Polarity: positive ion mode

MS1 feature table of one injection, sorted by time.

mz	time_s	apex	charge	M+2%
418.241	798	4.1e1	-	-
140.996	798	2.9e1	-	-
269.167	798	2.0e1	-	-
353.265	799	5.0e1	-	-
141.986	799	2.6e1	-	-
443.257	800	1.9e1	-	-
182.960	800	2.3e1	-	-
261.217	800	2.2e1	-	-
517.175	800	2.1e1	-	-
458.227	800	2.0e1	-	-
779.456	800	1.9e1	-	-
113.014	801	3.5e1	-	-
223.990	801	1.9e1	-	-
241.883	802	2.0e1	-	-
517.183	802	2.4e1	-	-
336.329	804	3.1e1	-	-
182.966	804	2.7e1	-	-
918.518	804	2.5e1	-	-
473.270	804	2.0e1	-	-
541.178	805	4.8e1	-	-
484.260	805	3.0e1	-	-
243.884	805	2.3e1	-	-
353.268	806	3.6e1	-	-
435.252	806	3.4e1	-	-
578.185	807	3.8e1	-	-
457.229	807	4.2e1	-	-
290.610	808	4.4e1	-	-
987.532	808	3.5e1	-	-
291.606	808	2.4e1	-	-
461.265	809	3.8e1	-	-
943.521	809	3.5e1	-	-
113.014	809	3.5e1	-	-
243.888	809	2.3e1	-	-
509.284	810	4.1e1	-	-
537.178	810	3.7e1	-	-
536.180	810	3.3e1	-	-
511.216	810	3.1e1	-	-
1023.457	810	2.3e1	-	-
507.258	810	2.3e1	-	-
517.184	810	2.1e1	-	-
